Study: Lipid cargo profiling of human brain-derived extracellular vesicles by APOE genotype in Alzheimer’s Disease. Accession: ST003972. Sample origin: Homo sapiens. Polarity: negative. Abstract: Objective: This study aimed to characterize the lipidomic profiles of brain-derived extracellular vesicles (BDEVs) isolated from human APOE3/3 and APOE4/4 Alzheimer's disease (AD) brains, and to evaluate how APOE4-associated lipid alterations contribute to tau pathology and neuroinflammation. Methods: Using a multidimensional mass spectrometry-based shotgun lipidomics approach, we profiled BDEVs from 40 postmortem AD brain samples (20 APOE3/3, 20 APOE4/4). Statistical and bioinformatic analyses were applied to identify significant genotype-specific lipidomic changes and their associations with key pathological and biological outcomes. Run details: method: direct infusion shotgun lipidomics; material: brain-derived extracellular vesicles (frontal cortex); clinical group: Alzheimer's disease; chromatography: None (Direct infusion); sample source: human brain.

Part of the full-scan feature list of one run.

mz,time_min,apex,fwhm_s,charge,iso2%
861.597,2.39,8.7e4,18,-,-
806.532,2.40,1.4e5,6,-,-
710.952,2.40,1.1e5,77,-,-
859.533,2.41,1.1e5,8,-,-
792.938,2.41,9.1e4,43,-,-
642.947,2.42,7.9e4,6,-,-
850.524,2.42,1.0e5,13,1,-
742.942,2.42,8.6e4,4,-,-
699.981,2.42,8.2e4,3,-,-
798.565,2.43,1.3e5,9,-,-
782.568,2.43,8.3e4,36,-,-
910.940,2.44,8.3e4,43,-,-
739.005,2.47,8.9e4,5,2,-
728.526,2.47,8.6e4,3,-,-
653.493,2.48,8.7e4,14,-,-
837.549,2.49,4.5e5,13,-,-
940.831,2.49,1.1e5,110,-,-
794.568,2.49,9.8e4,7,-,-
632.493,2.49,7.4e4,8,-,-
737.493,2.49,1.2e5,18,-,-
804.956,2.49,1.0e5,32,-,-
634.337,2.49,7.8e4,8,-,-
755.543,2.49,7.4e4,9,-,-
943.805,2.50,1.1e5,53,-,-
931.639,2.50,9.8e4,27,-,-
834.951,2.50,9.8e4,6,-,-
744.955,2.50,8.1e4,15,-,-
859.535,2.51,1.5e5,7,-,-
859.628,2.52,9.6e4,26,-,-
880.499,2.52,9.6e4,12,-,-
787.856,2.52,8.9e4,20,-,-
729.545,2.52,7.5e4,9,-,-
768.958,2.53,1.2e5,20,-,-
909.642,2.53,1.1e5,40,-,-
872.641,2.53,9.0e4,5,-,-
556.305,2.53,7.5e4,6,-,-
788.583,2.54,1.2e5,18,-,-
880.611,2.54,1.1e5,62,-,-
799.567,2.54,1.1e5,15,-,-
838.596,2.54,1.0e5,7,-,-
723.480,2.54,9.9e4,12,-,-
965.561,2.54,9.2e4,20,-,-
715.004,2.54,8.8e4,6,-,-
671.595,2.54,8.1e4,25,-,-
821.858,2.54,8.0e4,17,-,-
661.548,2.54,7.7e4,8,-,-
778.539,2.55,8.4e4,7,-,-
728.524,2.59,9.3e4,16,-,-
699.479,2.60,9.9e4,12,-,-
871.536,2.60,8.9e4,26,-,-
910.940,2.60,8.0e4,6,-,-
918.671,2.61,2.9e5,5,-,-
845.538,2.61,1.1e5,10,-,-
723.518,2.61,9.6e4,6,-,-
841.536,2.61,9.3e4,13,-,-
918.544,2.61,8.4e4,5,-,-
587.319,2.61,7.7e4,7,-,-
906.660,2.62,9.7e4,14,-,-
975.784,2.63,9.8e4,31,-,-
711.626,2.63,9.2e4,7,-,-
714.302,2.63,8.9e4,41,-,-
851.563,2.63,8.8e4,6,-,-
660.555,2.63,9.5e4,36,-,-
658.573,2.63,8.9e4,43,-,-
819.633,2.63,7.4e4,8,-,-
823.566,2.64,1.0e5,37,-,-
854.503,2.64,8.7e4,10,-,-
837.624,2.64,8.7e4,14,-,-
912.569,2.64,8.4e4,11,-,-
739.510,2.64,7.7e4,8,-,-
845.632,2.65,1.2e5,15,-,-
812.509,2.65,1.1e5,14,-,-
879.671,2.65,1.0e5,17,-,-
855.506,2.65,9.9e4,6,-,-
870.660,2.65,9.8e4,12,-,-
753.505,2.65,9.1e4,5,-,-
832.515,2.65,9.1e4,12,-,-
788.582,2.65,8.5e4,4,-,-
632.493,2.65,7.5e4,3,-,-
781.521,2.66,8.5e4,8,-,-
811.569,2.66,8.2e4,47,-,-
614.529,2.67,1.0e5,35,-,-
937.943,2.68,7.5e4,4,-,-
800.509,2.69,1.2e5,16,-,-
762.507,2.69,1.1e5,47,-,-
725.477,2.69,1.0e5,27,-,-
876.590,2.69,9.8e4,16,-,-
842.548,2.69,8.6e4,11,-,-
850.524,2.69,8.3e4,4,-,-
772.522,2.70,1.5e5,33,-,-
830.630,2.70,1.2e5,94,-,-
794.568,2.70,9.3e4,8,-,-
655.564,2.70,8.1e4,12,-,-
768.958,2.70,7.9e4,4,-,-
832.609,2.70,7.4e4,8,-,-
842.935,2.70,1.2e5,16,-,-
562.315,2.70,8.6e4,19,-,-
714.500,2.73,1.7e5,5,-,-
931.638,2.73,1.0e5,8,-,-
872.640,2.73,1.0e5,9,-,-
805.522,2.73,7.5e4,6,-,-
799.566,2.74,1.1e5,9,-,-
556.305,2.74,1.0e5,3,-,-
742.941,2.74,1.0e5,15,-,-
787.856,2.74,9.1e4,2,-,-
909.643,2.74,8.6e4,9,-,-
801.567,2.74,8.1e4,4,-,-
642.947,2.74,7.6e4,9,-,-
796.600,2.74,7.6e4,6,-,-
902.549,2.74,7.6e4,8,-,-
854.521,2.76,7.5e4,6,-,-
768.958,2.76,1.1e5,4,-,-
851.564,2.77,1.0e5,15,-,-
861.597,2.77,9.8e4,7,-,-
723.981,2.77,9.3e4,8,-,-
799.533,2.77,8.1e4,4,-,-
729.545,2.78,8.1e4,8,-,-
804.569,2.78,7.9e4,14,-,-
737.997,2.78,7.5e4,7,-,-
954.843,2.78,7.3e4,4,-,-
986.936,2.79,8.1e4,37,-,-
694.957,2.79,7.8e4,15,-,-
699.479,2.81,1.0e5,12,-,-
832.515,2.81,9.5e4,10,-,-
723.480,2.81,9.4e4,11,-,-
556.305,2.82,8.0e4,7,-,-
634.337,2.82,7.5e4,5,-,-
821.858,2.84,8.4e4,26,-,-
715.004,2.84,7.5e4,8,-,-
860.538,2.85,1.0e5,34,-,-
698.471,2.86,9.1e4,7,-,-
880.611,2.87,1.3e5,42,-,-
792.938,2.89,1.0e5,29,-,-
958.924,2.89,9.2e4,4,-,-
671.596,2.90,8.5e4,10,-,-
799.567,2.90,1.2e5,7,-,-
850.524,2.90,9.8e4,17,-,-
986.936,2.90,9.3e4,3,-,-
699.981,2.90,9.1e4,13,-,-
765.554,2.90,8.9e4,13,-,-
971.944,2.90,8.2e4,10,-,-
742.333,2.90,7.4e4,5,-,-
876.652,2.90,7.4e4,3,-,-
859.535,2.91,2.0e5,21,-,-
723.518,2.91,7.9e4,7,-,-
709.442,2.91,7.9e4,10,-,-
893.648,2.92,9.6e4,3,-,-
746.511,2.93,1.6e5,24,-,-
861.680,2.93,1.0e5,8,-,-
910.940,2.93,9.0e4,42,-,-
832.609,2.93,8.3e4,7,-,-
783.536,2.93,7.7e4,10,-,-
845.632,2.94,1.2e5,27,-,-
890.687,2.94,1.2e5,12,-,-
769.503,2.94,1.1e5,30,-,-
764.538,2.94,1.0e5,29,-,-
817.505,2.94,1.0e5,70,-,-
912.569,2.94,1.0e5,5,-,-
743.488,2.94,9.7e4,48,-,-
827.521,2.94,9.7e4,22,-,-
587.319,2.94,9.3e4,6,-,-
860.657,2.94,8.8e4,8,-,-
965.561,2.94,8.3e4,3,-,-
779.521,2.95,1.3e5,16,-,-
784.509,2.95,1.3e5,13,-,-
874.675,2.95,1.3e5,9,-,-
811.569,2.95,1.2e5,15,-,-
765.526,2.95,1.1e5,75,-,-
596.358,2.95,1.1e5,46,-,-
585.435,2.95,1.0e5,14,-,-
807.536,2.95,9.8e4,22,-,-
830.593,2.95,9.0e4,15,-,-
814.597,2.95,8.7e4,8,-,-
847.628,2.95,8.7e4,6,-,-
846.505,2.95,8.0e4,4,-,-
725.477,2.97,1.2e5,29,-,-
714.502,2.97,1.1e5,17,-,-
790.597,2.97,1.1e5,5,-,-
630.208,2.97,9.7e4,14,-,-
899.531,2.97,8.4e4,5,-,-
805.543,2.97,8.1e4,11,-,-
876.590,2.97,1.2e5,17,-,-
762.507,2.97,1.0e5,10,-,-
601.461,2.97,1.0e5,4,-,-
833.631,2.97,8.8e4,4,-,-
841.536,2.97,8.6e4,18,-,-
854.503,2.97,8.5e4,13,-,-
868.607,2.97,8.1e4,8,-,-
729.545,2.98,1.0e5,16,-,-
793.504,2.98,8.1e4,3,-,-
728.525,2.99,1.3e5,14,-,-
830.629,2.99,9.9e4,17,-,-
845.538,2.99,9.8e4,20,-,-
819.615,2.99,9.5e4,7,-,-
788.583,2.99,9.2e4,26,-,-
627.532,2.99,8.8e4,5,-,-
711.627,2.99,8.6e4,3,-,-
902.547,2.99,7.9e4,9,-,-
632.492,2.99,7.7e4,12,-,-
861.598,3.00,1.1e5,13,-,-
